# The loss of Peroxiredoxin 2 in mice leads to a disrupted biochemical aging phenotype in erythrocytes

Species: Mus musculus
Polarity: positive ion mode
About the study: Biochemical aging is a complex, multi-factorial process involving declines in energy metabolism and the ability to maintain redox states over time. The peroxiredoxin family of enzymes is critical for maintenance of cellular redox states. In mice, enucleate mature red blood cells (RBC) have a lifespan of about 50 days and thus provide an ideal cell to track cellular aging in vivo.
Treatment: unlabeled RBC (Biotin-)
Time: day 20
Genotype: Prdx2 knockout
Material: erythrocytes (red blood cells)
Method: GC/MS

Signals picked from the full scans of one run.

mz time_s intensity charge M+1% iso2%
122.2 484 7.1e4 - - -
72.1 484 2.1e5 - - -
193.1 484 1.1e5 - - -
78.1 484 1.0e5 - - -
59.1 484 7.8e4 - - -
205.3 485 8.8e4 - - -
205.0 485 7.3e4 - - -
206.3 486 8.8e4 - - -
306.1 487 1.7e5 - - -
131.1 487 1.4e5 - - -
203.1 487 1.3e5 - - -
130.0 487 1.3e5 - - -
70.2 487 1.0e5 - - -
71.1 487 1.0e5 - - -
114.3 487 9.5e4 - - -
58.8 487 9.5e4 - - -
145.6 487 9.4e4 - - -
132.3 487 8.5e4 - - -
145.0 487 8.1e4 - - -
334.1 487 7.7e4 - - -
115.1 487 7.2e4 - - -
187.8 487 7.2e4 - - -
133.1 487 3.5e5 - - -
117.1 487 3.2e5 1 15 23
146.5 487 2.6e5 - - -
216.1 487 2.5e5 - - -
217.1 487 2.0e5 - - -
69.9 487 1.6e5 - - -
59.2 487 1.4e5 - - -
204.2 487 1.3e5 - - -
174.3 487 9.4e4 - - -
142.2 487 9.4e4 - - -
57.1 487 8.8e4 - - -
163.1 487 8.7e4 1 20 15
143.1 487 8.5e4 - - -
307.2 487 8.5e4 - - -
68.8 487 7.9e4 - - -
144.2 487 7.6e4 - - -
191.1 487 7.5e4 - - -
245.2 487 7.4e4 1 27 -
134.1 487 7.0e4 - - -
127.8 487 6.8e4 - - -
129.3 487 6.6e4 - - -
176.1 487 1.7e5 - - -
128.2 487 7.3e4 - - -
193.1 488 9.7e4 - - -
84.1 488 8.8e4 - - -
258.2 489 3.6e5 1 29 12
66.4 489 8.7e4 - - -
71.2 489 7.4e4 - - -
121.5 489 7.3e4 - - -
86.2 489 6.8e4 - - -
146.5 489 2.1e5 - - -
229.7 489 1.3e5 - - -
153.9 489 1.2e5 - - -
58.1 489 1.2e5 - - -
257.7 489 1.1e5 - - -
228.3 489 7.8e4 - - -
66.0 489 7.1e4 - - -
281.1 489 1.0e5 - - -
96.4 489 6.9e4 - - -
140.1 490 8.5e4 - - -
193.2 492 6.7e4 - - -
96.0 492 8.8e4 - - -
217.2 492 6.7e4 - - -
216.2 493 1.8e5 - - -
280.9 493 1.1e5 - - -
314.2 493 2.5e5 - - -
99.8 493 7.7e4 - - -
447.1 494 8.9e4 - - -
206.4 494 1.0e5 - - -
96.0 495 8.4e4 - - -
77.2 496 7.7e4 - - -
221.2 497 1.4e5 1 20 -
263.3 498 1.8e5 1 18 -
96.0 498 7.3e4 - - -
299.1 499 7.8e4 - - -
281.1 499 8.3e4 - - -
148.1 500 7.9e4 - - -
206.4 502 8.6e4 - - -
149.0 502 6.4e4 - - -
221.2 502 6.6e4 - - -
114.2 503 1.3e5 - - -
329.3 503 1.6e5 1 20 -
143.2 503 1.6e5 - - -
314.1 503 1.1e5 - - -
116.1 503 9.7e4 - - -
170.2 503 7.3e4 - - -
59.1 503 7.0e4 - - -
72.3 503 2.1e5 - - -
100.1 503 1.6e5 - - -
281.1 503 1.2e5 - - -
171.0 503 1.1e5 - - -
133.1 503 7.9e4 - - -
146.3 503 8.8e4 - - -
145.3 503 6.4e4 - - -
76.4 504 7.0e4 - - -
149.2 505 6.9e4 - - -
208.3 505 1.1e5 - - -
69.2 506 7.4e4 - - -
